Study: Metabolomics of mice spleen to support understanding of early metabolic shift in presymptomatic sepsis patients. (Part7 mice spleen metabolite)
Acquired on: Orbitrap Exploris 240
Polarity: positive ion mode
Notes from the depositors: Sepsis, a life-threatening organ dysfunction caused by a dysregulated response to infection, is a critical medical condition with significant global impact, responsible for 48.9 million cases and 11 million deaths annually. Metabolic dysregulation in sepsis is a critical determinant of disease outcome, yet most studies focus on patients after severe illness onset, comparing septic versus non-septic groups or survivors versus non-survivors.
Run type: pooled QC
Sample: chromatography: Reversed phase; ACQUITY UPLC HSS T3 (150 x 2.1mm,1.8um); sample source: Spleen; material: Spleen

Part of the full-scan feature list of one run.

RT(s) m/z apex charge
412 359.229 5.1e5 -
412 95.085 4.3e5 -
412 945.828 4.0e5 -
412 324.189 2.9e5 -
412 946.163 2.8e5 -
413 172.133 2.1e6 1
413 342.239 1.9e6 1
413 487.259 1.5e6 2
413 226.141 1.2e6 -
413 155.107 1.1e6 -
413 652.412 8.2e5 -
413 744.227 6.1e5 -
413 173.117 5.0e5 -
413 623.318 4.3e5 3
413 109.101 4.0e5 -
413 744.026 4.0e5 -
413 874.225 3.5e5 -
413 699.581 3.4e5 -
413 472.324 2.9e5 -
413 656.045 6.3e5 3
413 655.878 5.6e5 2
413 787.053 4.9e5 -
413 787.254 4.1e5 -
413 326.709 3.7e5 -
413 786.852 3.6e5 -
413 619.728 3.0e5 -
413 831.125 2.9e5 3
414 773.907 2.4e6 2
414 316.166 2.3e6 -
414 773.657 1.4e6 2
414 352.166 1.0e6 -
414 619.325 7.0e5 -
414 564.642 6.4e5 3
414 364.223 6.0e5 -
414 619.528 5.8e5 -
414 488.637 5.6e5 -
414 846.459 5.1e5 2
414 619.127 3.8e5 -
414 267.132 1.9e6 -
414 547.266 1.8e6 1
414 200.128 1.6e6 -
414 274.137 9.0e5 -
414 727.382 4.7e5 -
414 686.883 4.6e5 2
414 411.200 4.2e5 -
414 389.218 3.9e5 -
414 140.107 3.7e5 -
414 676.333 3.4e5 -
415 564.282 1.6e6 1
415 331.163 1.3e6 -
415 696.438 6.6e5 -
415 348.722 4.5e5 -
415 599.355 3.1e5 -
416 608.681 2.1e6 3
416 283.142 1.6e6 -
416 72.081 1.3e6 -
416 589.289 1.0e6 -
416 848.427 7.5e5 -
416 848.227 7.4e5 -
416 185.165 4.8e5 -
416 548.326 4.6e5 3
416 413.098 3.4e5 -
416 865.634 2.1e6 -
416 865.835 1.8e6 -
416 865.434 1.6e6 -
416 842.630 1.6e6 -
416 842.428 1.5e6 -
416 866.035 1.1e6 -
416 843.031 1.1e6 -
416 731.723 8.9e5 3
416 825.222 8.6e5 -
416 848.028 8.1e5 -
416 825.423 8.0e5 -
416 679.345 7.9e5 1
416 701.327 7.0e5 -
416 866.236 6.6e5 -
416 702.360 5.9e5 3
416 865.232 5.9e5 -
416 721.364 5.8e5 3
416 588.433 5.6e5 -
416 721.530 5.2e5 3
416 348.195 4.9e5 -
416 498.804 4.0e5 2
416 825.627 3.8e5 -
416 370.177 3.8e5 -
416 373.245 3.6e5 -
416 847.826 3.4e5 -
417 613.741 2.0e6 -
417 766.925 1.8e6 2
417 842.830 1.7e6 -
417 767.176 1.7e6 -
417 365.147 1.4e6 -
417 613.942 1.2e6 -
417 276.180 1.1e6 -
417 500.910 1.1e6 3
417 766.674 1.0e6 1
417 614.142 1.0e6 -
417 613.541 9.5e5 -
417 825.022 8.9e5 -
417 842.229 8.0e5 1
417 379.249 6.1e5 -
417 614.343 5.4e5 -
417 702.192 4.3e5 3
417 408.251 3.8e5 -
417 370.735 3.5e5 -
417 788.448 3.3e5 1
418 608.123 3.0e6 -
418 750.862 2.5e6 2
418 607.722 2.2e6 -
418 608.324 1.8e6 -
418 765.398 1.1e6 -
418 765.147 1.1e6 2
418 608.525 8.9e5 -
418 84.407 8.8e5 -
418 773.130 7.7e5 2
418 628.125 7.1e5 -
418 764.897 6.1e5 -
418 773.381 5.7e5 -
418 628.326 5.0e5 -
418 478.266 4.9e5 -
418 227.175 4.3e5 -
418 294.179 4.2e5 -
418 84.462 3.9e5 -
418 272.197 3.6e5 -
418 301.152 2.8e6 -
418 713.378 2.3e6 -
418 712.876 1.6e6 1
418 529.921 1.4e6 3
418 180.102 1.2e6 -
418 269.093 4.2e5 -
418 933.287 4.2e5 -
418 805.369 4.0e5 2
418 115.075 3.5e5 -
419 247.111 2.7e6 -
419 713.127 2.2e6 2
419 437.274 1.3e6 -
419 536.337 1.1e6 2
419 401.262 1.0e6 -
419 682.336 7.7e5 2
419 570.703 6.7e5 -
419 933.346 6.4e5 -
419 610.738 5.8e5 -
419 570.903 5.5e5 -
419 570.502 5.2e5 -
419 933.583 3.5e5 -
419 933.406 3.4e5 -
420 777.411 1.9e6 2
420 763.672 1.4e6 -
420 763.421 1.3e6 2
420 777.160 1.2e6 2
420 611.139 9.0e5 -
420 500.344 8.9e5 -
420 311.142 7.6e5 -
420 763.170 7.6e5 1
420 610.938 7.2e5 -
420 622.418 7.1e5 -
420 622.130 6.7e5 -
420 679.119 5.5e5 -
420 611.339 5.4e5 -
420 622.331 4.0e5 -
420 622.531 4.0e5 -
420 231.170 3.2e5 -
420 621.930 3.0e5 -
420 802.664 1.8e6 2
420 802.915 1.6e6 -
420 709.484 1.4e6 -
420 320.207 1.3e6 -
420 382.211 8.3e5 -
420 802.418 8.0e5 1
420 642.533 6.0e5 -
420 642.332 5.1e5 -
420 736.394 3.6e5 3
420 753.410 3.2e5 -
420 642.132 3.2e5 -
420 757.869 3.1e5 2
421 874.970 2.0e6 2
421 113.060 1.8e6 -
421 423.275 1.1e6 -
421 219.123 1.0e6 -
421 352.166 9.2e5 -
421 801.385 8.9e5 2
421 783.803 7.0e5 -
421 81.874 4.9e5 -
421 727.755 4.5e5 3
421 81.930 4.4e5 -
421 299.110 4.4e5 -
421 784.136 4.1e5 -
421 530.830 4.1e5 -
421 691.615 3.6e5 -
421 324.189 3.5e5 -
421 514.372 3.3e5 -
421 886.463 3.0e5 -
421 340.163 2.9e5 -
421 590.977 2.9e5 3
421 730.885 2.9e5 -
422 318.181 1.4e6 -
422 747.421 1.3e6 -
422 733.011 8.8e5 -
422 704.339 6.6e5 2
422 227.212 6.1e5 -
